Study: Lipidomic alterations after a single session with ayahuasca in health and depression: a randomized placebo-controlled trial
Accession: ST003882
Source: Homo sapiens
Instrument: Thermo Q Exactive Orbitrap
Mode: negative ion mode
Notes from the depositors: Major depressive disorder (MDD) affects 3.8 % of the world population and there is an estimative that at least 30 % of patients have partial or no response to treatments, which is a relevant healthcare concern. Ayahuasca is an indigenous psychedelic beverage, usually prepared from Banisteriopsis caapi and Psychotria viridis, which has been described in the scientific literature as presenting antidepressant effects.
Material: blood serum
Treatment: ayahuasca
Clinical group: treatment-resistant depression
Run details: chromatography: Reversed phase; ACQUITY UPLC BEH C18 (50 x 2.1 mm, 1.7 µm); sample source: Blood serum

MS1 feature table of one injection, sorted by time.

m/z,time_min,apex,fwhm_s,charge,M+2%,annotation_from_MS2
348.903,0.15,9.1e5,7,1,-,
123.902,0.22,6.3e5,34,-,-,
172.958,0.43,1.5e7,37,-,-,
235.954,0.44,3.2e6,22,-,-,
313.931,0.45,6.9e6,17,-,-,
391.908,0.45,2.6e6,15,1,17,
469.885,0.48,7.7e5,12,1,19,
314.929,0.50,1.2e6,25,-,-,
315.927,0.50,8.1e5,20,-,-,
373.898,0.52,5.8e5,17,-,-,
374.895,0.53,7.2e5,26,1,-,
468.282,0.60,1.3e6,10,1,7,
380.033,0.60,8.4e5,17,1,-,
224.062,0.68,1.3e6,6,2,-,
238.078,0.68,1.2e6,6,2,-,
167.932,0.69,2.0e6,10,-,-,
146.966,0.70,9.9e6,8,-,-,
254.961,0.70,1.2e6,15,-,-,
286.912,0.72,1.3e7,3,-,-,
288.909,0.72,5.7e6,3,-,-,
126.905,0.72,2.6e6,3,-,-,
287.912,0.72,1.7e6,2,-,-,
268.902,0.72,1.3e6,3,-,-,
289.908,0.72,6.2e5,2,-,-,
208.935,0.73,3.4e7,6,-,-,
210.932,0.73,1.4e7,6,-,-,
209.934,0.73,3.3e6,6,1,-,
173.009,0.73,7.6e5,5,-,-,
126.905,0.75,5.6e6,3,-,-,
373.187,0.75,4.2e6,4,1,-,C18H29O8-
172.991,0.75,4.2e6,4,1,5,
129.019,0.75,1.1e6,6,-,-,
130.957,0.75,1.1e6,6,-,-,
132.868,0.75,9.9e5,7,-,-,
188.986,0.75,9.1e5,5,-,-,
254.882,0.75,9.0e5,6,-,-,
234.859,0.75,8.6e5,6,-,-,
252.884,0.75,7.9e5,4,-,-,
212.002,0.75,7.5e5,5,-,-,
677.958,0.75,6.7e5,4,-,-,
115.004,0.75,6.0e5,5,-,-,
279.918,0.76,7.4e8,4,1,9,
139.007,0.76,3.7e7,5,1,4,C3H7O4S-
187.007,0.76,3.5e7,5,1,4,C7H7O4S-
582.825,0.76,1.0e7,4,1,17,
146.960,0.76,4.1e6,4,-,-,
577.869,0.76,3.1e6,3,-,-,
353.014,0.76,2.6e6,7,1,47,
154.919,0.76,2.3e6,4,-,-,
203.002,0.76,2.1e6,4,-,-,C7H7O5S-
441.263,0.76,2.1e6,6,1,42,
605.901,0.76,1.4e6,4,-,-,
307.083,0.76,1.4e6,4,-,-,
280.974,0.76,1.3e6,9,-,-,
245.049,0.76,1.3e6,6,-,-,
283.909,0.76,1.3e6,4,-,-,
601.323,0.76,1.0e6,4,1,-,
216.909,0.76,9.1e5,4,-,-,
156.916,0.76,8.3e5,3,-,-,
174.937,0.76,8.2e5,3,-,-,
173.082,0.76,7.4e5,4,-,-,
259.028,0.76,6.9e5,6,-,-,
659.376,0.76,6.6e5,4,1,-,
698.958,0.76,6.3e5,5,-,-,
236.856,0.76,5.9e5,5,-,-,
355.035,0.76,5.8e5,3,-,-,
167.021,0.77,6.6e7,3,1,1,
165.019,0.77,2.4e6,4,1,-,
145.051,0.77,2.3e6,4,-,-,
250.982,0.77,2.0e6,9,-,-,
255.087,0.77,1.4e6,4,-,-,
307.035,0.77,1.2e6,3,-,-,
189.041,0.77,8.9e5,3,-,-,
168.018,0.77,8.1e5,3,-,-,
252.979,0.77,8.0e5,9,-,-,
152.884,0.77,7.1e5,4,-,-,
128.035,0.78,5.2e6,4,-,-,C5H6NO3-
239.092,0.78,2.1e6,4,1,-,C12H15O5-
116.973,0.78,1.8e6,8,-,-,
178.051,0.78,1.2e6,3,-,-,
134.895,0.78,1.0e6,6,-,-,
201.113,0.78,9.0e5,5,-,-,
131.035,0.78,8.9e5,4,-,-,
188.035,0.78,7.4e5,6,-,-,
245.103,0.78,7.1e5,4,-,-,
263.104,0.78,6.6e5,4,-,-,
282.971,0.78,6.5e5,7,-,-,
118.970,0.78,6.4e5,8,-,-,
367.158,0.79,1.0e7,5,1,5,
369.174,0.79,2.9e6,5,1,7,
397.205,0.79,1.7e6,4,1,-,
211.931,0.79,1.1e6,6,-,-,
171.066,0.79,7.9e5,4,-,-,
134.865,0.79,7.2e5,6,-,-,
212.928,0.79,7.2e5,6,-,-,
268.802,0.79,6.9e5,6,-,-,
286.912,0.80,1.1e7,3,-,-,
288.909,0.80,4.4e6,3,-,-,
287.912,0.80,1.4e6,4,-,-,
233.924,0.80,1.1e6,3,-,-,
235.954,0.80,1.1e6,4,-,-,
268.902,0.80,1.0e6,3,-,-,
129.056,0.80,8.4e5,7,-,-,
289.908,0.80,6.8e5,3,-,-,
200.945,0.80,6.3e5,5,-,-,
234.921,0.80,6.1e5,7,-,-,
232.925,0.82,6.3e6,7,-,-,
364.889,0.82,2.9e6,3,-,-,
313.931,0.82,2.5e6,2,-,-,
103.040,0.82,1.5e6,5,-,-,
346.879,0.82,1.2e6,3,1,45,
391.908,0.82,1.1e6,2,-,-,
186.114,0.82,1.1e6,5,-,-,C9H16NO3-
366.886,0.82,1.1e6,3,-,-,
370.869,0.82,8.3e5,2,-,-,
328.959,0.82,7.2e5,4,-,-,
245.139,0.83,2.0e6,5,1,-,
185.043,0.83,7.3e5,5,-,-,
119.947,0.84,1.9e6,6,-,-,
146.046,0.85,6.6e5,5,-,-,C5H8NO4-
146.966,0.87,1.6e7,7,-,-,
167.932,0.87,2.3e6,7,-,-,
531.329,0.87,1.8e6,4,1,6,
169.929,0.87,8.2e5,7,-,-,
171.028,0.89,1.7e6,6,1,-,
174.002,0.89,1.1e6,4,-,-,
201.038,0.89,5.8e5,4,-,-,
473.275,0.90,8.1e5,5,1,-,
242.176,0.90,6.6e5,4,1,-,C13H24NO3-
293.176,0.93,3.0e6,5,1,-,
269.088,0.93,1.6e6,5,1,-,C9H17O9-
239.129,0.93,8.0e5,4,1,-,
759.465,0.93,6.5e5,4,1,16,
215.033,0.95,2.8e7,6,1,34,
179.056,0.95,1.0e7,5,1,1,
242.052,0.95,6.3e6,6,1,2,
239.077,0.95,1.6e6,5,1,-,
119.035,0.95,1.3e6,4,-,-,
113.025,0.95,1.3e6,5,-,-,
265.148,0.95,1.3e6,5,1,6,
143.035,0.95,1.1e6,5,-,-,
101.024,0.95,8.4e5,4,-,-,C4H5O3-
143.108,0.96,3.0e6,7,-,-,C8H15O2-
161.046,0.96,2.7e6,5,1,-,
124.007,0.96,1.7e6,4,-,-,
223.082,0.96,1.2e6,4,1,-,C8H15O7-
277.181,0.96,9.1e5,5,1,-,
314.928,0.99,1.1e6,233,-,-,
297.153,0.99,1.1e6,5,1,-,
151.040,1.03,8.9e5,6,1,-,
435.202,1.04,2.5e7,5,1,4,
421.187,1.04,9.7e5,5,1,-,
375.181,1.04,5.8e5,5,1,-,
411.158,1.05,5.9e6,5,1,30,
438.177,1.05,4.3e6,5,1,5,
180.067,1.05,2.0e6,7,-,-,
297.134,1.05,1.9e6,5,1,-,
333.111,1.05,7.6e5,5,1,32,
357.156,1.05,7.1e5,5,1,-,
215.005,1.08,2.1e6,118,-,-,
463.303,1.08,6.4e5,5,1,-,
203.083,1.09,3.2e6,7,1,-,C11H11N2O2-
311.169,1.09,2.8e6,7,1,5,
477.213,1.09,2.7e6,5,1,6,
112.052,1.09,6.1e5,4,-,-,
212.090,1.12,1.3e6,8,1,-,
130.087,1.14,7.0e6,8,1,-,
164.072,1.14,2.5e6,8,1,-,
793.381,1.14,1.3e6,6,1,15,
198.075,1.14,6.8e5,7,1,-,
796.355,1.14,6.6e5,6,1,11,
116.072,1.15,1.9e6,8,1,-,C5H10NO2-
468.282,1.16,1.2e6,51,1,-,
172.958,1.17,1.2e7,277,-,-,
145.062,1.19,2.6e6,10,1,-,C5H9N2O3-
114.056,1.19,1.1e6,5,-,-,
227.065,1.19,7.2e5,10,1,-,
155.947,1.19,6.1e5,67,1,-,
345.203,1.20,1.2e6,6,-,-,
325.184,1.21,2.8e6,7,1,6,C18H29O3S-
219.106,1.21,1.2e6,5,-,-,
230.039,1.22,5.9e5,11,-,-,
179.071,1.24,8.1e6,5,1,-,C10H11O3-
445.187,1.25,1.7e6,5,1,-,
339.200,1.38,1.6e6,8,1,6,
156.991,1.40,4.6e6,22,1,7,
473.218,1.40,3.9e6,14,1,6,
199.170,1.45,2.8e6,6,1,-,
573.339,1.51,3.3e6,5,1,6,
448.174,1.54,3.7e6,5,1,6,
445.200,1.54,2.4e6,5,1,4,
421.155,1.56,2.1e6,5,1,28,
233.103,1.58,1.2e6,5,-,-,
225.186,1.59,1.2e6,7,1,-,C14H25O2-
232.979,1.69,1.3e6,67,-,-,
125.043,1.72,7.0e5,6,-,-,
169.929,1.73,9.0e5,53,-,-,
130.992,1.73,8.7e5,5,-,-,
167.932,1.74,3.0e6,50,-,-,
310.902,1.74,1.4e6,55,-,-,
173.957,1.75,1.3e6,232,-,-,
374.894,1.75,6.4e5,63,1,-,
292.892,1.79,1.3e6,55,-,-,
146.966,1.84,2.0e7,52,-,-,
119.947,1.84,1.0e6,53,-,-,
295.119,1.89,1.6e6,3,1,-,
116.973,1.89,1.2e6,4,-,-,
320.997,1.89,8.1e5,7,-,-,
127.001,1.90,1.2e7,6,1,-,
291.008,1.90,6.6e6,4,1,-,
455.014,1.90,6.5e6,4,1,-,
537.017,1.90,4.9e6,4,1,-,
143.991,1.90,4.3e6,4,-,-,
797.042,1.90,3.4e6,4,1,-,
440.949,1.90,1.3e6,7,1,-,
336.964,1.90,1.2e6,9,-,-,
317.037,1.90,1.1e6,5,1,-,
783.027,1.90,1.0e6,4,-,-,
686.959,1.90,7.7e5,4,-,-,
472.003,1.90,7.6e5,3,-,-,
358.995,1.90,7.2e5,4,-,-,
377.058,1.90,6.5e5,5,-,-,
567.007,1.90,6.5e5,5,-,-,
141.017,1.92,3.8e8,6,1,1,
305.023,1.92,9.2e7,4,1,2,
387.026,1.92,8.0e7,4,1,2,
223.020,1.92,5.2e7,5,1,1,
469.029,1.92,4.4e7,4,1,3,
551.032,1.92,2.7e7,4,1,4,
633.036,1.92,1.5e7,4,1,4,
373.011,1.92,9.0e6,4,1,-,
715.039,1.92,8.2e6,4,1,8,
619.020,1.92,4.0e6,4,1,-,
701.023,1.92,2.3e6,4,-,-,
209.004,1.92,2.0e6,6,-,-,
345.016,1.92,1.9e6,5,1,-,
427.019,1.92,1.9e6,4,1,-,
522.952,1.92,1.3e6,5,1,-,
418.967,1.92,1.3e6,7,1,-,
362.982,1.92,1.3e6,5,-,-,
879.046,1.92,1.3e6,3,-,-,
403.000,1.92,1.2e6,6,1,-,
390.001,1.92,1.1e6,4,-,-,
263.013,1.92,1.0e6,5,-,-,
509.022,1.92,1.0e6,4,-,-,
444.985,1.92,9.3e5,4,-,-,
485.003,1.92,8.6e5,5,1,-,
440.998,1.92,8.5e5,4,-,-,
604.955,1.92,8.5e5,5,1,-,
463.012,1.92,8.3e5,6,-,-,
280.979,1.92,7.8e5,6,-,-,
279.918,1.92,6.3e5,4,-,-,
526.988,1.92,6.2e5,4,-,-,
523.001,1.92,6.0e5,4,-,-,
418.913,1.92,5.9e5,10,-,-,
254.961,1.93,2.8e6,19,-,-,
358.946,1.93,1.5e6,7,-,-,
381.211,1.93,9.4e5,4,1,-,
381.009,1.93,8.2e5,9,-,-,
276.943,1.93,7.6e5,10,-,-,
301.218,1.97,7.9e5,5,-,-,
396.931,1.97,7.9e5,13,1,-,
146.966,1.99,2.1e7,4,-,-,
119.947,1.99,1.2e6,4,-,-,
233.155,2.00,2.0e6,7,1,-,
374.895,2.09,7.2e5,80,-,-,
801.476,2.10,7.5e5,6,1,13,
277.217,2.11,8.2e6,6,1,2,
142.020,2.13,2.1e6,4,-,-,
143.108,2.19,1.3e6,12,-,-,C8H15O2-
309.205,2.21,6.4e5,5,1,-,
227.202,2.23,1.3e7,7,1,1,C14H27O2-
327.233,2.27,3.2e6,6,1,3,
156.991,2.29,6.4e6,7,1,7,
142.020,2.36,1.9e6,7,-,-,
335.221,2.50,7.6e5,7,1,-,
253.217,2.51,1.7e7,7,1,1,
303.233,2.71,9.4e6,7,1,2,
143.108,2.71,1.3e6,6,-,-,C8H15O2-
205.160,2.75,1.2e6,5,1,-,
233.924,2.85,8.0e5,192,-,-,
292.892,2.90,1.7e6,171,-,-,
370.869,2.90,8.0e5,121,-,-,
119.947,2.98,1.0e6,170,-,-,
241.217,2.99,2.3e6,8,1,-,
279.233,3.01,1.1e8,7,1,2,
361.236,3.01,4.6e6,7,1,3,
375.221,3.01,4.0e6,7,1,2,
437.222,3.03,6.5e5,6,1,-,
310.902,3.04,2.0e6,161,-,-,
232.925,3.05,5.6e6,198,-,-,
361.187,3.15,1.4e7,6,1,6,
301.166,3.15,1.3e7,6,1,5,
337.143,3.15,7.7e5,5,1,35,
347.172,3.15,7.3e5,6,1,-,
143.108,3.18,1.4e6,118,-,-,C8H15O2-
329.249,3.18,9.5e5,9,1,-,
167.932,3.29,3.2e6,206,-,-,
217.039,3.30,6.5e5,65,-,-,
456.996,3.31,8.7e5,39,-,-,
219.007,3.36,8.6e5,51,-,-,
236.992,3.37,3.7e6,24,-,-,
238.990,3.37,6.1e5,23,-,-,
201.026,3.38,2.7e7,23,1,14,
359.015,3.38,2.5e6,16,1,13,
283.029,3.38,2.4e6,25,1,15,
187.010,3.38,1.1e6,24,-,-,
313.931,3.40,2.5e6,172,-,-,
254.949,3.40,2.1e6,24,-,-,
208.935,3.40,2.0e6,203,-,-,
220.996,3.40,1.6e6,54,1,-,
374.992,3.41,3.0e6,33,1,-,
218.006,3.42,4.8e6,65,-,-,
267.233,3.42,1.1e6,7,1,-,
210.932,3.42,8.4e5,204,-,-,
270.926,3.48,6.6e5,55,-,-,
235.954,3.69,1.3e6,201,-,-,
305.249,3.69,1.2e6,7,1,-,
391.908,3.74,8.7e5,119,-,-,
361.260,3.81,2.7e6,6,1,3,C19H37O6-
286.912,3.97,2.2e6,184,-,-,
337.236,3.99,3.6e6,8,1,-,
364.889,3.99,7.2e5,144,-,-,
255.233,4.01,9.5e7,9,1,1,
351.221,4.01,3.6e6,7,1,-,
413.222,4.01,1.4e6,8,1,-,
288.909,4.01,9.8e5,176,-,-,
331.264,4.43,8.6e5,7,1,-,
377.237,4.46,9.4e6,7,1,3,
281.249,4.47,2.4e8,7,1,2,
363.252,4.47,8.2e6,7,1,3,
687.542,4.47,8.6e5,4,1,19,
455.214,4.47,6.4e5,7,1,-,
439.238,4.48,2.2e6,7,1,-,
419.284,4.48,8.1e5,7,1,-,
521.241,4.48,7.4e5,7,1,-,
445.255,4.48,7.3e5,7,1,-,
169.929,4.59,1.1e6,206,-,-,
269.249,4.65,1.6e6,12,1,-,
307.264,4.84,1.3e6,6,1,-,
269.249,4.95,2.7e6,7,1,-,
578.347,5.11,6.4e5,8,-,-,
389.309,5.13,1.8e6,58,-,-,
602.347,5.17,1.4e6,9,1,8,
375.185,5.17,7.3e5,7,1,14,
389.291,5.22,1.4e7,6,1,3,
695.312,5.22,1.0e7,5,1,9,
365.246,5.22,1.4e6,6,1,36,
546.259,5.22,8.3e5,50,1,-,
380.033,5.40,6.3e5,11,-,-,
353.014,5.41,1.1e6,9,1,-,
339.200,5.43,8.7e5,9,1,-,
452.294,5.43,7.8e5,8,-,-,
365.246,5.44,3.0e7,7,1,31,
317.037,5.44,1.6e6,6,-,-,
389.291,5.45,3.3e8,6,1,4,
375.275,5.45,8.2e6,6,1,3,
124.991,5.45,2.2e6,9,-,-,
377.058,5.45,8.9e5,6,1,-,
389.497,5.45,7.7e5,4,-,-,
451.292,5.46,2.6e6,7,-,-,
325.184,5.46,1.6e6,9,1,8,C18H29O3S-
537.347,5.46,9.9e5,7,1,-,
297.153,5.46,6.3e5,10,1,23,
441.263,5.47,1.2e7,9,1,35,
112.986,5.49,1.3e6,74,-,-,
519.279,5.52,1.0e6,12,1,-,
279.918,5.52,8.9e5,4,-,-,
578.347,5.58,4.6e6,9,1,8,
119.947,5.66,9.3e5,117,-,-,
286.912,5.83,1.5e6,119,-,-,
283.264,5.88,6.2e7,7,1,2,
379.252,5.88,2.2e6,7,1,-,
365.267,5.89,2.1e6,7,1,-,
313.931,5.90,1.6e6,115,-,-,
169.929,5.96,1.0e6,112,-,-,
288.909,5.96,7.2e5,118,-,-,
146.966,6.02,1.8e7,114,-,-,
309.280,6.14,1.4e6,7,1,-,
167.932,6.31,3.1e6,112,-,-,
403.307,6.34,8.1e5,6,1,-,
554.347,6.37,1.5e6,10,1,6,
143.108,6.42,1.4e6,134,-,-,C8H15O2-
279.918,6.96,7.1e5,6,-,-,
235.954,7.00,9.1e5,117,-,-,
554.346,7.02,1.3e7,11,1,6,
636.350,7.03,8.8e5,12,1,9,
417.322,7.09,8.6e6,7,1,4,C23H45O6-
393.278,7.09,9.7e5,7,1,37,
112.986,7.20,8.3e5,48,-,-,
580.362,7.25,2.1e6,11,1,7,
417.322,7.46,2.1e8,7,1,4,
393.278,7.46,3.0e7,7,1,30,
353.014,7.46,1.2e6,9,1,-,
420.297,7.46,1.1e6,8,1,-,
380.033,7.46,7.9e5,10,1,15,
403.307,7.47,6.4e6,7,1,4,
124.991,7.47,1.8e6,10,-,-,
317.037,7.47,9.7e5,7,1,15,
441.263,7.48,1.4e7,9,1,38,
